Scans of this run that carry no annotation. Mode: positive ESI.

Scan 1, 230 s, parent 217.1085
-----
97.0614: 351
105.0358: 421
109.1032: 351
120.0151: 334
125.1329: 421
129.0080: 334
135.1083: 386
135.1245: 509
146.0616: 474
149.0977: 491
153.1268: 790
154.1287: 404
159.0751: 386
161.0977: 369
161.1337: 246
169.1220: 334
175.0715: 369
175.1162: 351
181.0623: 439
181.1212: 544
183.0179: 404
184.9598: 334
194.0907: 404
197.0089: 316
197.0994: 632
199.1343: 720
201.1090: 1000
213.0298: 404
-----

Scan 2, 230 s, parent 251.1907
-----
95.0823: 173
105.0337: 207
105.0703: 198
107.0820: 164
109.0614: 173
156.0725: 173
159.1628: 181
160.9892: 164
161.0750: 164
173.0830: 216
177.1031: 198
178.9998: 173
179.0346: 198
179.1038: 173
195.1022: 224
222.9368: 173
224.1676: 190
231.1138: 414
233.1493: 535
235.1072: 173
236.1663: 190
249.1122: 293
249.1464: 1000
-----

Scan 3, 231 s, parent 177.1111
-----
104.0639: 50
105.0010: 54
105.0337: 1000
105.0703: 97
106.0359: 95
107.0372: 76
107.0874: 50
117.0021: 45
119.0881: 106
123.0443: 248
124.0520: 50
129.0216: 92
133.1010: 95
135.0436: 50
141.0966: 54
147.0320: 47
147.1180: 43
148.0314: 45
149.0589: 57
152.0278: 47
156.0520: 80
161.0977: 45
165.0433: 73
170.0447: 45
171.0486: 45
175.1473: 99
-----

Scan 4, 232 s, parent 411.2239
-----
105.0326: 24
217.0836: 1000
218.0871: 118
223.0801: 142
224.0837: 33
235.0924: 35
305.0592: 21
311.1245: 41
351.1367: 31
-----

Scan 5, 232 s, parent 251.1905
-----
105.0340: 356
123.0465: 240
129.0667: 221
135.0783: 183
141.0707: 183
149.1269: 231
156.0725: 221
160.9917: 211
177.0978: 240
178.0543: 317
182.0831: 279
203.1042: 260
203.1240: 211
204.0915: 211
215.0253: 211
215.0486: 192
216.0995: 192
220.0782: 221
231.1152: 202
232.0835: 183
233.0902: 221
233.1531: 433
234.1582: 231
243.1317: 269
249.1426: 1000
-----

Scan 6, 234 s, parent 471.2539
-----
104.0577: 50
105.0336: 68
107.0496: 91
117.0731: 78
130.0372: 66
137.0565: 97
162.0695: 83
171.0746: 66
195.0780: 72
209.0562: 66
209.1517: 50
211.0927: 52
233.0778: 182
235.0772: 112
236.0806: 112
247.1724: 50
249.0861: 52
261.1089: 620
262.1139: 95
266.0342: 50
290.0963: 52
297.0734: 50
309.1478: 1000
310.1516: 277
311.1489: 147
374.1645: 52
378.1789: 50
415.2082: 56
-----

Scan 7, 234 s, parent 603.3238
-----
117.0666: 45
125.0994: 47
129.0689: 50
131.0826: 45
165.0943: 52
175.0714: 47
198.0160: 52
221.1353: 68
227.1783: 47
254.0593: 47
257.8192: 48
261.1083: 246
262.1107: 70
274.1740: 47
278.0893: 47
307.1472: 47
344.8699: 62
365.1342: 1000
365.1916: 81
366.1381: 312
367.1425: 66
367.1754: 74
418.1914: 66
442.1655: 50
482.2832: 50
482.6658: 54
491.9638: 50
522.1599: 54
-----

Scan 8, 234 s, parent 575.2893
-----
102.0655: 34
120.0782: 43
127.0596: 37
155.0854: 32
163.0721: 33
175.0713: 34
178.9997: 46
182.0508: 33
235.0949: 32
250.1321: 40
257.1460: 34
261.1096: 240
262.1152: 43
279.1293: 37
291.0589: 39
336.2290: 33
337.1043: 1000
337.1613: 52
338.1092: 263
339.1613: 37
340.0676: 47
343.1071: 33
365.1290: 41
366.1425: 36
375.6813: 33
409.2416: 34
458.6940: 41
475.6732: 33
-----

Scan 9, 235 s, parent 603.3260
-----
95.0862: 105
125.0639: 93
143.0828: 101
151.0428: 93
159.1110: 101
166.0876: 97
181.0543: 101
187.1169: 101
211.1101: 105
239.1457: 117
261.1110: 259
270.0710: 109
291.8840: 105
293.1688: 190
302.0498: 125
342.8607: 101
363.1957: 154
365.1360: 1000
366.1363: 227
386.1864: 101
387.1407: 150
443.2179: 109
463.2536: 97
522.2784: 101
551.2883: 97
559.0182: 130
559.6860: 101
574.9207: 130
-----

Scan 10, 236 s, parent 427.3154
-----
103.0563: 553
158.0961: 447
167.1086: 447
183.1041: 617
191.1079: 596
193.0865: 468
193.1212: 872
195.0087: 489
197.0744: 1000
198.0637: 574
199.1061: 468
209.0554: 489
213.1112: 532
227.1406: 468
233.0776: 638
235.0432: 489
241.0868: 510
241.1238: 468
242.1112: 510
313.1281: 510
319.0917: 510
331.1046: 489
349.2410: 532
377.2706: 574
388.9814: 489
389.2402: 638
424.2189: 468
425.2430: 787
-----

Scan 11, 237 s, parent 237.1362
-----
104.0537: 65
104.1126: 91
105.0341: 578
105.0677: 72
106.0398: 85
127.0418: 72
127.0731: 62
135.0806: 65
139.0752: 69
140.0570: 62
159.0550: 88
163.0751: 1000
164.0843: 75
189.0628: 62
192.1344: 85
195.1186: 85
201.0860: 69
216.0411: 69
218.1093: 72
218.1875: 91
219.0957: 65
219.1474: 124
227.1064: 88
235.0889: 72
235.1742: 65
-----

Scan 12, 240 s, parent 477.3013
-----
105.0339: 499
106.0373: 31
163.0753: 1000
164.0795: 95
165.0810: 30
239.1287: 318
240.1300: 62
261.1094: 26
-----

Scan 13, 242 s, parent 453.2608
-----
95.0831: 188
119.0803: 165
122.1021: 173
123.0773: 165
143.0566: 203
154.1312: 173
155.0731: 196
169.0651: 196
175.0873: 173
196.1069: 188
209.1502: 173
213.1053: 173
217.1033: 181
227.1245: 165
243.0591: 165
245.1339: 361
261.1061: 639
299.1570: 211
309.1590: 218
394.1393: 173
407.1774: 173
433.2028: 534
433.2512: 241
434.2104: 707
435.2720: 173
450.2571: 271
451.2047: 293
451.2708: 1000
-----

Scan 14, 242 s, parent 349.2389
-----
106.0304: 519
123.0795: 519
124.1251: 404
128.0298: 500
139.0728: 500
147.0822: 423
147.1149: 500
150.0681: 404
150.9804: 404
155.0484: 423
161.0977: 462
163.0746: 404
175.0952: 904
180.1084: 442
209.1214: 635
230.0916: 500
258.1073: 789
275.2001: 711
276.2126: 442
282.1693: 462
287.1981: 423
288.1761: 481
293.2100: 1000
319.1627: 423
331.1263: 442
333.2010: 789
343.1884: 500
347.1808: 827
-----

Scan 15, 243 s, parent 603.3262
-----
103.0563: 61
109.0656: 38
115.0543: 38
123.0818: 38
124.0853: 37
129.0736: 40
184.0821: 37
199.1061: 38
219.1001: 43
261.1070: 318
262.1193: 81
281.1483: 37
365.0824: 55
365.1354: 1000
365.2002: 85
366.1376: 151
367.0682: 49
367.1426: 91
367.2068: 56
416.2058: 50
480.6781: 40
517.2921: 38
519.2747: 38
547.0670: 47
553.6345: 40
567.3655: 47
569.3428: 43
601.2242: 47
-----

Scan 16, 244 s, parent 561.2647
-----
117.0015: 76
131.0100: 79
143.1091: 127
159.1254: 104
160.9902: 272
179.0013: 367
190.1225: 85
197.0112: 380
215.0237: 111
237.0443: 76
240.1308: 76
245.1357: 136
249.1115: 85
262.1105: 76
263.0497: 82
295.0833: 120
301.1473: 79
321.1504: 79
323.0817: 1000
323.1312: 82
323.1870: 101
324.0845: 320
325.0916: 130
326.0884: 111
341.0887: 481
443.2354: 89
515.1905: 339
516.1955: 155
-----

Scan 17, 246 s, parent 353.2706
-----
91.0506: 273
99.0430: 307
121.0651: 318
122.0362: 261
133.0868: 261
143.1066: 318
151.1197: 295
153.0888: 239
179.1039: 250
187.0750: 250
191.0968: 250
197.1302: 239
204.1029: 295
205.1126: 250
207.1193: 284
209.1190: 398
230.1188: 307
235.0737: 250
236.0777: 250
242.0818: 307
258.1030: 318
291.1100: 250
309.1508: 250
311.0801: 284
317.1878: 261
336.1709: 284
337.1705: 261
351.2116: 1000
-----

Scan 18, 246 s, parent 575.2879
-----
135.0436: 42
139.0096: 43
141.0211: 40
149.0614: 42
150.1046: 43
170.0853: 48
179.0001: 40
210.1204: 45
213.1140: 40
228.0664: 43
237.1604: 42
259.0887: 64
260.0989: 45
261.1085: 548
262.1116: 88
298.0511: 42
309.1158: 45
311.0731: 47
321.1978: 45
335.1436: 54
335.2151: 54
337.1036: 1000
338.1078: 123
340.0696: 69
360.1488: 48
366.1374: 55
386.2607: 42
448.8343: 47
-----

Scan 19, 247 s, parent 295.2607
-----
95.0869: 95
97.1010: 115
107.0849: 130
109.1050: 102
111.0832: 135
121.0989: 170
125.0962: 220
129.0712: 85
135.1163: 147
139.0728: 112
147.1188: 165
149.1310: 218
151.1121: 177
155.1087: 90
161.1290: 140
171.0998: 245
173.1312: 95
175.1462: 97
179.1431: 100
181.1292: 88
193.1218: 107
199.1495: 102
241.1953: 132
249.2183: 125
259.2033: 130
277.2156: 1000
278.2202: 205
279.2212: 88
-----

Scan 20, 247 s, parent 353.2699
-----
91.0525: 129
106.0324: 129
110.9780: 147
123.0839: 135
136.0784: 117
142.0903: 166
148.0871: 129
153.1011: 117
163.0645: 129
180.9820: 153
183.0986: 135
189.0874: 123
194.1073: 129
212.1774: 123
217.0827: 123
236.0807: 153
243.1905: 141
254.1228: 123
255.2143: 123
269.1046: 141
275.1165: 147
295.2463: 123
301.2278: 123
306.0819: 129
322.2141: 166
337.0974: 123
337.6635: 129
351.2142: 1000
-----

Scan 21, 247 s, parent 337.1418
-----
105.0357: 469
122.0603: 469
131.0645: 510
139.0611: 449
140.1300: 490
162.0935: 510
164.1148: 429
166.9749: 490
175.1109: 449
185.1302: 469
187.0777: 490
192.1096: 449
206.1275: 429
210.0540: 551
211.1563: 429
229.1546: 490
235.1285: 449
246.1451: 469
257.2545: 490
273.1906: 449
300.1727: 551
302.0255: 429
302.1706: 490
303.1945: 449
311.0573: 429
317.2438: 408
323.1927: 469
335.2107: 1000
-----

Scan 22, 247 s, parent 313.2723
-----
105.0345: 430
105.0711: 103
111.0800: 86
119.0824: 149
135.1148: 83
139.1123: 199
149.0595: 1000
150.0616: 89
155.1076: 129
161.0977: 93
169.1220: 86
173.1379: 86
181.1185: 116
189.1132: 146
223.0763: 109
232.2228: 99
241.0897: 86
249.2223: 169
253.0115: 89
253.2551: 86
259.1651: 109
259.2068: 132
275.2002: 99
277.2139: 520
278.2246: 146
293.0911: 93
295.2253: 126
296.2324: 103
-----

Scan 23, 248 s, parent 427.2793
-----
91.0544: 192
99.0529: 231
105.0723: 185
106.0836: 185
133.1004: 346
155.0706: 192
171.1001: 192
193.1168: 192
219.1382: 177
231.0879: 177
232.0894: 169
233.0901: 192
233.1964: 185
237.1052: 300
240.0565: 192
251.2025: 200
297.2311: 177
331.2274: 200
336.1671: 185
348.1566: 215
375.2426: 239
383.1717: 185
386.1744: 177
395.2096: 185
395.2757: 231
409.2256: 185
413.1809: 192
425.2151: 1000
-----

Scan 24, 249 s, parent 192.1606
-----
91.0537: 135
100.0766: 86
105.0357: 161
107.0874: 37
119.0491: 1000
120.0547: 71
121.1022: 44
122.0976: 35
123.0458: 38
129.0720: 37
133.1010: 48
135.1159: 81
138.0990: 35
145.1186: 46
148.1184: 44
149.9657: 44
161.0496: 42
165.1250: 42
175.1500: 73
177.0844: 40
177.1321: 42
185.1030: 46
189.0442: 37
-----

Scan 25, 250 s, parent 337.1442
-----
95.0590: 605
120.0847: 581
137.1008: 442
149.1292: 512
150.0679: 465
152.1136: 558
161.0951: 512
184.1008: 535
188.0743: 535
206.1188: 442
214.1193: 488
217.1060: 558
220.8427: 465
221.9551: 488
255.1761: 488
273.1510: 953
277.0921: 442
278.1810: 1000
279.1978: 558
290.2182: 535
293.0364: 1000
299.1366: 442
299.1950: 488
317.1692: 442
318.2253: 465
323.1925: 488
335.1840: 837
335.2598: 512
-----

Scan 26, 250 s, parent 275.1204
-----
98.9737: 521
105.0694: 333
121.0935: 438
129.0690: 479
139.1127: 500
145.0972: 500
153.0888: 479
162.1366: 562
163.1105: 688
172.0930: 396
191.1079: 1000
191.1463: 438
202.1023: 438
208.0990: 458
217.0897: 438
236.1204: 521
241.2009: 458
257.1269: 521
273.1488: 688
-----

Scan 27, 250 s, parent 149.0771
-----
103.0542: 350
105.0315: 1000
106.0401: 817
107.0833: 317
133.1028: 383
147.0769: 267
147.1151: 317
-----

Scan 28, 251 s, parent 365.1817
-----
119.0824: 550
125.0617: 525
125.0973: 675
133.0982: 600
135.0759: 625
135.1129: 625
143.0851: 875
156.0874: 575
159.1202: 650
161.0977: 525
161.1431: 550
165.0867: 650
181.0516: 575
184.1440: 675
189.9606: 625
193.1223: 550
196.1013: 575
227.1394: 625
232.2319: 600
273.1249: 625
303.1565: 575
313.2088: 700
321.2190: 600
323.0730: 600
335.0853: 550
347.1853: 675
362.1967: 600
363.2149: 1000
-----

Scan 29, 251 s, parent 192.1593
-----
91.0542: 116
105.0364: 186
119.0500: 1000
119.0846: 147
124.9128: 155
133.0707: 186
149.9706: 163
167.9836: 155
190.0620: 178
-----

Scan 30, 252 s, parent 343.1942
-----
95.0901: 79
104.9399: 67
105.0072: 61
105.0336: 398
121.0651: 91
133.0950: 64
149.0978: 67
153.1085: 67
163.0755: 1000
164.0796: 178
171.1007: 76
195.1336: 70
209.0841: 64
209.1186: 94
225.1630: 76
227.1668: 64
246.0953: 70
248.1175: 64
251.1994: 64
264.1471: 61
277.2148: 76
291.2050: 70
299.0955: 64
305.1678: 70
309.2029: 123
313.1737: 70
325.1599: 67
329.2295: 64
-----

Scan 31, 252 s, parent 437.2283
-----
117.0716: 73
157.0807: 66
167.1034: 110
175.1123: 66
208.0709: 197
208.1335: 66
223.1268: 100
227.1333: 71
235.1320: 228
243.1037: 71
257.1365: 66
258.1003: 92
295.1502: 110
297.1524: 71
306.6875: 66
317.1343: 255
318.1378: 89
331.1515: 68
343.2288: 92
377.1569: 1000
378.1555: 472
379.1555: 87
395.1662: 66
417.2615: 89
421.3148: 68
433.3878: 68
435.2033: 123
435.2668: 370
-----

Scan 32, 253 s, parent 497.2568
-----
97.0663: 43
106.0816: 48
117.0665: 62
129.0667: 38
153.1060: 40
155.1102: 43
177.1147: 43
189.1093: 59
221.1177: 45
227.1843: 40
229.1275: 42
242.0354: 40
259.0913: 217
260.0951: 53
261.1103: 1000
262.1150: 89
267.1524: 54
295.1165: 40
333.1742: 43
389.1381: 43
394.3327: 40
436.1074: 57
437.1790: 73
443.2994: 51
459.3062: 56
478.3050: 42
488.2050: 40
495.2014: 51
-----

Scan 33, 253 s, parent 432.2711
-----
105.0728: 112
119.0861: 94
123.0376: 58
123.1148: 58
133.0661: 60
142.0817: 56
155.1102: 121
162.9858: 58
175.1101: 127
181.0455: 71
182.0612: 58
184.1467: 56
191.0704: 56
195.1114: 56
208.0740: 183
214.0874: 58
226.0815: 62
234.9547: 58
234.9883: 58
235.1328: 1000
236.1345: 243
269.1601: 87
295.1542: 706
296.1592: 156
355.1679: 78
385.1881: 74
414.2216: 83
415.2321: 69
-----

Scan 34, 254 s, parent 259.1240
-----
106.0348: 296
112.9895: 284
116.8365: 309
123.1163: 284
137.0577: 296
139.0798: 383
142.9425: 358
145.0256: 284
163.0761: 852
164.0794: 1000
165.0824: 630
169.0470: 358
174.0732: 370
180.1724: 309
184.0496: 296
185.1518: 284
204.1113: 284
208.1076: 296
217.0849: 481
225.1450: 296
227.0540: 333
228.1233: 309
230.1066: 358
236.0961: 333
239.0978: 333
241.1051: 346
245.0881: 457
245.1086: 605
-----

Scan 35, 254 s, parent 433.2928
-----
97.1009: 37
98.1076: 21
107.0852: 42
125.0952: 41
171.1008: 84
189.1111: 58
227.1271: 678
228.1307: 120
235.1341: 78
239.1278: 20
245.1386: 1000
246.1415: 139
397.2209: 254
398.2262: 83
399.2265: 32
415.2319: 518
416.2357: 161
431.2342: 24
-----

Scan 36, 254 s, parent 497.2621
-----
74.8791: 73
112.9916: 68
121.0618: 99
125.0975: 65
157.0976: 70
179.0426: 73
211.1360: 73
237.1236: 62
259.0938: 885
260.0968: 268
261.1075: 1000
262.1142: 190
291.1927: 62
302.0980: 68
319.0808: 70
321.1726: 62
323.2213: 107
337.1100: 65
348.1046: 70
361.1190: 70
423.2486: 73
437.1778: 76
445.3152: 94
461.2883: 94
471.1783: 99
472.1910: 62
477.2574: 68
494.2114: 65
-----

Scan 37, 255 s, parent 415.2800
-----
107.0860: 137
125.0985: 357
135.0790: 137
143.1093: 204
153.0916: 302
163.1102: 102
165.1302: 141
171.1025: 455
172.1026: 145
173.1022: 122
180.8403: 102
189.1132: 588
217.0915: 149
220.2021: 102
227.1275: 1000
228.1300: 329
246.0797: 106
261.1104: 204
262.1326: 118
265.1077: 106
280.1323: 102
307.1334: 122
330.6813: 106
361.2358: 153
395.2384: 137
397.2199: 384
413.2151: 224
413.2578: 106
-----

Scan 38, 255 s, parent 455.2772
-----
93.0517: 154
97.0624: 160
125.1026: 130
149.1390: 130
153.1281: 160
159.1202: 130
172.9287: 154
173.0621: 154
179.1056: 207
187.1022: 130
209.0477: 130
211.0941: 213
213.0762: 154
234.1569: 142
239.0934: 142
239.1239: 1000
263.1204: 142
268.1205: 148
276.1729: 130
291.1167: 136
311.1432: 136
320.1651: 148
323.1892: 160
330.1284: 142
382.1489: 148
452.2704: 260
453.2409: 207
453.2841: 183
-----

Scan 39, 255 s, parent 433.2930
-----
97.0969: 39
107.0884: 48
113.0170: 40
125.0956: 58
135.0806: 48
137.1288: 40
157.1066: 44
160.9942: 39
171.1003: 112
189.1160: 64
207.0964: 61
225.1106: 58
227.1265: 1000
228.1348: 92
245.1379: 974
246.1420: 146
261.1068: 47
293.1404: 67
323.6505: 45
328.6813: 42
397.2209: 215
398.2235: 58
399.2278: 61
415.2314: 645
416.2311: 72
417.2383: 56
431.2014: 42
431.2406: 92
-----

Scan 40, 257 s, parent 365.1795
-----
107.0463: 314
109.0988: 256
125.0950: 256
131.0850: 279
132.0839: 256
136.0877: 349
149.0953: 267
151.0366: 291
163.0747: 256
163.1128: 267
180.0070: 256
196.0512: 256
196.1264: 267
201.0747: 267
205.0527: 267
213.1198: 267
218.1210: 325
227.1258: 372
243.1007: 453
268.1563: 291
273.2827: 267
322.2640: 279
331.1117: 279
347.1935: 291
348.2531: 605
350.2262: 291
363.1757: 1000
363.2132: 674
-----

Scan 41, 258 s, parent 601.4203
-----
91.0563: 87
101.0476: 75
105.0642: 72
106.0427: 72
107.0496: 271
133.0661: 84
146.1024: 78
163.0087: 72
211.0667: 72
223.0674: 72
237.1236: 75
253.0938: 75
259.0915: 81
261.1107: 299
271.1896: 75
279.1713: 72
283.1653: 209
325.1366: 84
339.1961: 81
363.1661: 93
365.1360: 1000
366.1404: 224
367.1309: 90
509.7896: 81
532.3962: 97
564.6783: 75
566.3160: 93
580.4066: 78
-----

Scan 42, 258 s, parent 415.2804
-----
92.0590: 187
97.0996: 156
121.1033: 169
125.0954: 256
126.0442: 163
129.0758: 144
171.1021: 475
174.0837: 150
175.1140: 150
187.1457: 150
189.1107: 406
217.1560: 156
227.1262: 1000
228.1328: 150
233.1084: 150
234.0931: 150
235.1275: 256
245.1421: 237
261.1056: 175
264.1050: 163
293.1320: 169
295.1473: 169
354.2864: 163
375.2231: 169
392.1759: 175
397.2244: 294
398.2397: 169
413.1949: 200
-----

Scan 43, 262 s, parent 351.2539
-----
95.0824: 414
109.0635: 397
119.0499: 397
121.1012: 414
122.0714: 448
135.0783: 345
147.0847: 362
151.0989: 690
161.1331: 379
167.1035: 414
169.0109: 362
175.0742: 345
213.0879: 397
221.1621: 448
251.1333: 345
257.0792: 345
293.2093: 345
295.0039: 500
295.2259: 345
303.1081: 397
313.2195: 345
313.2523: 431
323.1464: 362
331.1769: 397
333.2462: 397
335.2201: 414
349.1571: 466
349.1971: 1000
-----

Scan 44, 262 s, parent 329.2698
-----
105.0339: 158
109.1013: 124
119.0876: 124
121.1023: 83
139.1107: 305
149.0591: 414
149.1306: 81
151.1168: 100
155.1066: 134
156.1077: 87
157.1213: 350
159.1196: 75
167.1446: 62
173.1153: 228
185.1167: 73
191.1078: 60
193.1163: 96
195.1392: 183
211.1328: 73
247.1976: 66
275.1995: 151
291.1958: 77
293.2114: 1000
294.2143: 284
295.2273: 92
310.2005: 83
311.2201: 345
312.2224: 117
-----

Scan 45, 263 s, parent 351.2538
-----
123.0435: 268
140.0195: 227
142.0928: 289
155.1054: 247
163.1078: 206
167.1112: 206
169.1221: 206
173.1176: 454
203.1610: 217
211.1331: 206
214.0934: 206
217.0770: 206
227.0556: 237
235.1683: 247
236.1817: 268
244.1342: 247
248.1301: 247
257.1016: 227
265.1272: 247
279.1017: 217
305.1262: 247
313.2020: 206
320.8274: 237
331.2277: 227
333.2971: 206
349.0404: 217
349.1973: 1000
349.2856: 227
-----

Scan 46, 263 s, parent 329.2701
-----
95.0572: 87
105.0335: 374
105.0711: 108
121.1027: 126
125.0973: 78
139.1113: 120
142.0264: 78
149.0600: 1000
149.1342: 108
153.1195: 84
155.1064: 208
157.1248: 108
163.0760: 126
167.1096: 75
169.0135: 87
169.1324: 93
174.1126: 75
183.1216: 81
189.1112: 81
202.1052: 135
211.1404: 145
221.1326: 105
275.2043: 169
292.1967: 108
293.2088: 482
294.2120: 126
295.2248: 117
311.2232: 102
-----

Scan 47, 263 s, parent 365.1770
-----
105.0337: 412
133.1029: 324
148.0339: 353
155.1029: 368
155.9857: 324
167.0341: 368
177.1270: 353
181.0517: 588
191.0529: 353
220.0960: 338
221.1681: 338
222.0857: 426
224.0903: 338
225.0945: 382
245.1916: 368
248.0957: 353
255.1255: 412
261.1299: 353
267.1480: 368
284.1267: 353
287.0769: 338
291.1956: 353
307.1649: 397
309.2120: 338
322.1286: 368
347.1818: 647
363.1764: 1000
363.2102: 750
-----

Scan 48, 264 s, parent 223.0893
-----
90.8762: 223
95.0863: 223
103.0543: 287
105.0314: 234
105.0704: 223
119.0825: 234
132.9286: 223
135.0817: 223
149.0590: 287
160.0547: 255
163.1027: 245
165.1609: 255
165.9822: 245
169.0354: 362
173.0491: 234
173.0857: 351
176.9857: 234
181.0677: 287
185.0302: 277
187.1050: 223
190.9992: 255
193.0946: 255
193.9907: 266
196.9738: 575
207.0325: 1000
208.0367: 468
209.0142: 606
221.0557: 234
-----

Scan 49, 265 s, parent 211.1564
-----
95.0486: 240
105.0330: 468
107.0854: 91
109.1025: 221
111.0475: 127
113.0620: 123
119.0866: 130
133.0985: 91
135.1175: 136
137.1008: 81
147.1192: 120
149.0600: 1000
149.0936: 136
149.1342: 81
150.0633: 179
151.1098: 308
152.0646: 84
162.0530: 84
167.0861: 104
167.1111: 81
175.1101: 140
175.1516: 81
178.1763: 81
182.0858: 81
189.1229: 88
193.1221: 594
194.1246: 130
195.1030: 88
-----

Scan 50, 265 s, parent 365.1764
-----
95.0881: 622
105.0418: 568
107.0833: 649
110.9843: 649
112.9916: 622
115.0553: 568
130.0852: 703
149.1317: 622
151.0757: 676
159.1127: 541
163.0772: 568
180.1431: 568
195.1058: 676
209.1300: 622
213.0443: 541
223.0763: 568
235.0828: 541
243.0988: 730
251.0954: 676
281.1349: 676
285.0977: 568
303.1980: 568
313.2370: 595
329.1933: 541
344.2758: 595
345.1987: 595
363.1706: 973
363.2117: 1000
-----

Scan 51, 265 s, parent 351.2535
-----
83.0806: 459
127.1135: 361
141.1155: 426
143.0947: 361
151.0952: 541
157.1225: 344
159.0826: 394
159.1102: 361
165.0918: 344
170.0593: 377
180.9392: 508
182.0858: 443
184.1386: 377
187.1539: 426
200.9986: 344
207.0992: 459
225.1396: 377
244.0409: 410
278.1391: 394
279.2046: 377
292.1727: 443
293.2034: 689
310.2354: 377
331.1985: 656
337.0865: 426
340.1524: 410
349.1554: 525
349.1960: 1000
-----

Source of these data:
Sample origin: Homo sapiens
MS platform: maXis
This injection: material: skin swab
Dataset: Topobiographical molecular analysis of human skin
